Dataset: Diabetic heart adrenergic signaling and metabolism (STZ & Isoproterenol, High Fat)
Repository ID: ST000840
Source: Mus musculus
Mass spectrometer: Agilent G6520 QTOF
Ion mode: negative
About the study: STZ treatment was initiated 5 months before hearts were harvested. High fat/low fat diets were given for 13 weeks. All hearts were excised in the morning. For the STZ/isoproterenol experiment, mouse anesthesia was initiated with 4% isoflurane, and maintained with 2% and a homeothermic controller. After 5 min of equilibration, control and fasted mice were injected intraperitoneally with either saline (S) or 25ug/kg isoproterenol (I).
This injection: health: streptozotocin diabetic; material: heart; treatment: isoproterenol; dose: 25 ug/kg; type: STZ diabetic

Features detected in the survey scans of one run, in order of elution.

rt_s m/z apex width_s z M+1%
571 150.009 1.7e3 27 - -
571 364.106 1.6e3 15 - -
571 262.964 1.5e3 15 - -
571 183.006 1.4e3 27 - -
571 635.958 1.3e3 22 - -
571 656.550 1.3e3 55 - -
571 657.014 1.2e3 13 - -
571 655.015 1.1e3 17 - -
571 544.044 9.0e2 15 - -
571 737.220 9.0e2 16 - -
572 525.108 3.5e3 18 - -
572 540.030 2.1e3 26 - -
572 758.274 1.5e3 14 - -
572 488.964 1.4e3 8 - -
572 315.024 1.1e3 29 - -
572 149.026 1.0e3 25 - -
573 590.228 3.3e3 16 1 35
573 583.064 1.6e3 15 - -
573 289.032 1.5e3 22 - -
573 373.983 1.1e3 30 - -
574 397.052 3.2e3 17 1 13
574 204.051 1.9e3 11 - -
574 452.991 1.5e3 14 - -
574 619.040 1.4e3 15 - -
574 417.015 1.3e3 11 - -
574 315.028 9.9e2 16 - -
574 277.203 9.0e2 21 - -
574 331.030 8.5e2 5 - -
575 415.018 3.2e3 17 - -
575 450.993 2.0e3 19 - -
575 504.054 1.8e3 28 - -
575 388.906 1.1e3 12 - -
575 599.477 1.1e3 22 - -
575 465.915 1.1e3 25 - -
575 715.238 1.0e3 20 - -
575 273.999 9.1e2 11 - -
575 57.030 8.6e2 14 - -
576 371.983 2.6e3 29 - -
576 463.023 2.0e3 18 - -
576 354.016 1.7e3 36 - -
576 503.015 1.1e3 18 - -
576 512.961 9.9e2 10 - -
576 1121.983 8.8e2 55 - -
577 226.988 3.2e3 24 - -
577 455.008 2.1e3 13 - -
577 520.985 1.4e3 11 - -
577 472.976 1.2e3 11 - -
577 597.986 1.1e3 13 - -
577 429.109 1.1e3 18 - -
577 284.947 1.1e3 17 - -
577 562.008 9.6e2 11 - -
578 312.986 3.6e3 19 - -
578 266.979 1.8e3 16 - -
578 138.047 1.7e3 17 - -
578 282.947 1.5e3 11 - -
578 332.949 1.3e3 19 - -
578 520.979 1.3e3 14 - -
578 411.971 1.2e3 29 - -
578 206.002 1.1e3 12 - -
578 469.923 8.7e2 26 - -
579 264.983 3.8e3 19 - -
579 378.956 2.3e3 20 - -
579 180.997 1.7e3 14 - -
579 429.939 1.3e3 16 - -
579 459.980 1.0e3 13 - -
579 832.542 1.0e3 21 - -
579 306.986 9.6e2 19 - -
579 517.935 9.5e2 16 - -
579 560.971 8.6e2 10 - -
579 481.214 8.4e2 8 - -
580 125.001 4.7e3 23 - -
580 330.952 4.3e3 22 - -
580 204.054 1.4e3 6 - -
580 390.904 1.1e3 24 - -
580 578.935 9.3e2 9 - -
580 431.939 9.1e2 20 - -
580 974.576 9.1e2 59 - -
581 322.941 1.0e3 15 - -
582 405.137 2.2e3 59 - -
582 370.943 2.2e3 21 - -
582 544.246 1.6e3 19 - -
582 164.968 1.5e3 26 - -
582 390.908 1.1e3 9 - -
582 542.875 1.0e3 16 - -
582 174.913 8.5e2 20 - -
583 388.909 1.8e3 23 - -
583 256.223 1.5e3 37 - -
583 465.102 9.6e2 26 - -
584 546.261 1.7e3 19 - -
584 282.238 1.4e3 192 - -
584 418.948 1.4e3 16 - -
584 428.899 1.1e3 14 - -
584 188.060 9.2e2 13 - -
584 535.899 8.5e2 21 - -
585 524.279 4.4e3 19 1 31
585 436.913 1.8e3 16 - -
585 896.562 1.3e3 79 - -
585 282.950 9.2e2 6 - -
585 434.910 8.5e2 14 - -
586 229.960 1.2e3 26 - -
586 832.523 1.1e3 21 - -
586 801.443 9.5e2 21 - -
587 198.953 1.6e3 34 - -
587 327.217 1.4e3 40 - -
587 289.916 1.3e3 12 - -
587 277.203 8.5e2 25 - -
588 294.889 3.1e3 19 - -
588 287.917 2.7e3 25 - -
588 327.908 2.1e3 23 - -
588 162.951 1.8e3 23 - -
588 393.879 1.7e3 19 - -
588 375.913 1.4e3 17 - -
588 200.118 1.2e3 19 - -
588 476.906 1.0e3 19 - -
588 286.957 9.2e2 16 - -
588 991.934 8.5e2 28 - -
588 292.970 8.5e2 10 - -
588 769.454 8.5e2 37 - -
589 352.847 2.2e3 18 - -
589 248.883 1.8e3 25 - -
589 269.951 1.7e3 20 - -
589 335.921 1.7e3 20 - -
589 400.851 1.4e3 16 - -
589 829.472 1.1e3 42 - -
589 494.873 9.5e2 17 - -
589 441.883 8.8e2 15 - -
590 304.843 2.3e3 25 - -
590 334.881 1.7e3 13 - -
590 410.804 1.2e3 17 - -
590 354.843 1.0e3 15 - -
590 288.879 8.6e2 9 - -
590 395.879 8.6e2 16 - -
590 204.900 8.3e2 12 - -
591 228.920 5.0e3 20 - -
591 180.996 2.1e3 29 - -
591 204.959 2.0e3 25 - -
591 864.546 1.3e3 71 - -
591 451.837 9.4e2 21 - -
591 205.998 8.7e2 7 - -
591 433.869 8.4e2 15 - -
592 180.917 3.2e3 27 - -
592 176.973 2.6e3 36 - -
592 246.967 2.1e3 32 - -
592 156.947 1.5e3 28 - -
592 270.930 1.4e3 17 - -
592 458.809 1.2e3 16 - -
592 428.895 1.0e3 10 - -
592 329.907 9.9e2 23 - -
592 392.843 9.3e2 11 - -
592 258.979 9.1e2 18 - -
592 446.863 8.9e2 15 - -
592 288.872 8.3e2 17 - -
592 844.508 8.3e2 38 - -
593 104.028 4.6e3 24 - -
593 286.877 2.9e3 23 - -
593 182.914 1.4e3 25 - -
593 387.866 1.1e3 24 - -
593 429.104 8.5e2 8 - -
594 345.873 1.6e3 22 - -
594 347.874 1.3e3 14 - -
594 346.833 9.6e2 20 - -
594 284.254 8.4e2 22 - -
595 116.961 3.4e3 45 - -
595 207.053 3.1e3 4 - -
595 153.018 2.7e3 21 - -
595 222.921 1.2e3 29 - -
595 362.799 1.1e3 26 - -
595 208.011 1.1e3 8 - -
595 911.515 9.2e2 19 - -
596 238.873 2.6e3 24 - -
596 306.839 1.5e3 24 - -
596 166.000 1.0e3 15 - -
596 74.020 1.0e3 21 - -
596 328.947 1.0e3 19 - -
596 118.963 9.1e2 56 - -
596 298.826 8.6e2 17 - -
597 198.881 3.1e3 28 - -
597 200.878 2.5e3 26 - -
597 240.870 1.6e3 24 - -
597 364.797 1.2e3 15 - -
597 344.834 1.2e3 14 - -
597 289.045 8.3e2 9 - -
599 176.034 4.5e3 26 - -
600 161.984 1.7e3 18 - -
600 520.249 1.3e3 15 - -
600 301.045 1.1e3 24 - -
600 248.959 1.1e3 74 - -
600 296.831 1.1e3 11 - -
601 326.095 1.7e3 25 - -
601 422.754 9.8e2 16 - -
601 806.471 9.7e2 28 - -
602 256.838 3.2e3 28 - -
602 233.991 1.3e3 16 - -
602 152.928 1.3e3 41 - -
602 327.090 9.6e2 13 - -
602 890.511 8.7e2 72 - -
603 258.835 3.0e3 25 - -
603 260.832 1.1e3 20 - -
604 819.546 1.2e3 104 - -
604 832.508 1.2e3 29 - -
605 114.013 1.7e3 29 - -
605 316.791 1.4e3 18 - -
605 190.992 9.3e2 18 - -
605 252.821 8.4e2 16 - -
606 656.549 1.4e3 27 - -
606 209.014 8.8e2 5 - -
606 748.488 8.7e2 44 - -
607 325.017 1.3e3 14 - -
607 429.062 9.3e2 7 - -
608 188.994 2.3e3 23 - -
608 250.821 1.9e3 32 - -
608 355.825 1.4e3 26 - -
608 775.512 9.7e2 26 - -
609 212.009 4.5e3 30 - -
609 959.942 1.5e3 210 - -
609 359.820 1.1e3 18 - -
610 236.030 8.6e2 18 - -
611 197.796 1.0e3 31 - -
611 668.549 8.8e2 78 1 52
612 252.818 9.3e2 20 - -
613 113.028 2.5e3 27 - -
613 357.823 1.9e3 30 - -
613 912.527 8.8e2 33 - -
614 248.825 1.4e3 13 - -
614 635.185 1.3e3 71 - -
614 846.468 1.2e3 43 - -
614 137.026 9.8e2 34 - -
614 519.092 9.5e2 36 - -
614 415.780 9.4e2 26 - -
614 297.869 8.9e2 24 - -
614 271.985 8.6e2 8 - -
615 991.917 9.0e2 40 - -
616 181.998 3.6e3 21 - -
616 421.208 2.5e3 36 1 24
616 271.990 8.8e2 12 - -
616 930.489 8.7e2 27 - -
617 295.068 5.0e3 10 1 24
617 628.519 1.4e3 82 1 59
617 761.506 1.3e3 32 - -
617 239.912 9.1e2 47 - -
618 986.443 1.7e3 24 - -
618 360.110 1.6e3 10 - -
618 703.472 1.4e3 20 - -
618 844.515 8.4e2 49 - -
619 214.032 2.5e3 13 - -
619 359.820 1.0e3 14 - -
619 968.478 8.5e2 39 1 66
620 209.012 2.9e3 14 - -
620 818.542 2.1e3 97 - -
620 272.781 2.0e3 18 - -
620 110.065 1.7e3 32 - -
620 154.870 1.7e3 21 - -
620 847.475 1.1e3 20 1 71
621 871.529 4.5e3 35 - -
621 150.877 4.0e3 25 - -
621 926.489 3.6e3 25 - -
621 504.609 1.5e3 14 - -
621 172.948 1.4e3 72 - -
621 345.075 1.2e3 22 - -
621 251.090 8.9e2 16 - -
621 988.447 8.3e2 24 1 56
622 441.114 4.3e3 27 1 37
622 247.028 2.6e3 21 - -
622 820.439 2.4e3 33 - -
622 135.022 2.1e3 14 - -
622 136.883 1.7e3 35 - -
622 500.615 1.4e3 17 - -
622 132.911 1.1e3 35 - -
622 266.986 1.0e3 11 - -
622 1044.401 9.5e2 22 - -
622 217.020 8.4e2 10 - -
623 272.783 2.1e3 14 - -
623 502.611 1.8e3 19 - -
623 560.569 1.5e3 16 - -
623 247.105 1.5e3 9 - -
623 312.894 1.4e3 13 1 33
623 163.015 1.2e3 10 - -
623 367.226 1.2e3 22 - -
623 162.829 9.2e2 21 - -
623 878.399 8.8e2 29 - -
624 134.887 4.9e3 33 - -
624 927.492 1.9e3 29 - -
624 328.742 1.7e3 17 - -
624 210.831 1.7e3 15 - -
624 444.655 1.7e3 16 - -
624 649.433 1.3e3 15 - -
624 446.649 1.1e3 11 - -
624 562.567 1.1e3 14 - -
624 130.077 1.0e3 29 - -
624 318.095 9.7e2 8 - -
624 198.946 9.2e2 15 - -
624 886.519 8.6e2 29 - -
624 401.160 8.3e2 4 - -
625 152.874 4.2e3 27 - -
625 928.487 3.2e3 21 1 49
625 336.078 2.2e3 9 - -
625 326.744 2.1e3 16 - -
625 187.097 1.9e3 11 - -
625 984.446 1.6e3 23 1 60
625 846.463 1.6e3 99 - -
625 821.442 1.5e3 34 - -
625 208.834 1.4e3 16 - -
625 558.573 1.4e3 15 - -
625 822.438 1.3e3 31 1 45
625 297.050 1.2e3 7 - -
625 174.076 1.1e3 29 - -
625 765.520 1.0e3 30 - -
625 794.519 1.0e3 19 1 54
625 96.915 9.8e2 28 - -
625 967.480 8.9e2 87 - -
625 386.699 8.9e2 16 - -
625 257.911 8.6e2 13 - -
625 330.739 8.6e2 19 - -
626 258.907 3.0e3 11 - -
626 195.033 2.9e3 11 - -
626 215.022 2.7e3 21 - -
626 395.084 2.2e3 12 - -
626 245.102 1.9e3 9 - -
626 872.527 1.8e3 26 - -
626 208.923 1.6e3 13 - -
626 196.018 1.5e3 6 - -
626 442.659 1.5e3 18 - -
626 324.746 1.3e3 10 - -
626 304.082 1.2e3 4 - -
626 987.447 1.0e3 18 - -
626 384.701 9.3e2 16 - -
626 446.653 9.0e2 18 - -
627 202.097 2.0e3 7 - -
627 172.950 1.5e3 9 - -
627 232.912 1.4e3 17 - -
627 249.023 1.2e3 13 - -
627 225.076 1.1e3 8 - -
627 164.028 1.1e3 21 - -
627 160.051 1.0e3 9 - -
627 335.081 8.8e2 6 - -
628 283.055 3.5e3 10 - -
628 254.022 2.9e3 7 - -
628 217.107 1.3e3 12 - -
628 144.037 1.1e3 6 - -
628 469.084 9.8e2 18 - -
629 270.963 4.1e3 7 - -
629 269.965 1.3e3 10 - -
629 250.824 1.2e3 10 - -
630 1007.531 1.5e3 4 1 62
630 309.071 9.8e2 12 - -
630 271.983 8.8e2 19 - -
631 256.838 3.1e3 26 - -
631 258.835 3.0e3 25 - -
631 205.002 1.1e3 9 - -
631 314.794 1.1e3 8 - -
631 316.788 9.2e2 13 - -
632 198.881 3.3e3 30 - -
632 200.878 2.3e3 31 - -
632 296.828 1.0e3 6 - -
632 243.057 9.5e2 7 - -
632 503.152 8.8e2 9 - -
633 238.872 2.4e3 33 - -
633 167.032 2.3e3 9 - -
633 362.799 1.1e3 20 - -
633 204.958 1.1e3 9 - -
633 412.798 1.1e3 25 - -
634 228.919 3.0e3 39 - -
634 240.869 1.7e3 40 - -
634 162.950 1.4e3 13 - -
635 352.847 2.7e3 14 - -
635 294.890 2.3e3 28 - -
635 344.834 1.6e3 27 - -
635 400.849 1.1e3 16 - -
635 164.969 1.1e3 8 - -
635 402.794 8.7e2 14 - -
636 180.916 2.8e3 50 - -
636 248.882 2.1e3 15 - -
636 334.881 1.3e3 11 - -
636 864.542 1.1e3 26 - -
636 72.988 1.0e3 17 - -
636 166.944 9.4e2 6 - -
636 274.917 8.7e2 14 - -
637 286.876 2.7e3 31 - -
637 143.043 1.8e3 16 - -
637 214.944 1.3e3 17 - -
637 288.873 1.3e3 11 - -
637 182.913 1.2e3 12 - -
637 458.808 1.2e3 10 - -
637 364.796 1.1e3 12 - -
637 120.030 9.7e2 53 - -
637 346.828 9.6e2 22 - -
637 450.798 8.5e2 6 - -
638 410.803 1.4e3 25 - -
638 236.013 1.1e3 18 - -
638 282.240 9.9e2 14 - -
638 280.964 9.7e2 15 - -
639 304.842 2.5e3 28 - -
639 306.840 1.7e3 25 - -
639 190.983 1.6e3 18 - -
639 172.013 1.3e3 14 - -
639 256.949 1.2e3 14 - -
639 168.995 8.7e2 11 - -
640 214.037 4.0e3 19 - -
640 216.961 3.2e3 16 - -
640 232.988 1.1e3 25 - -
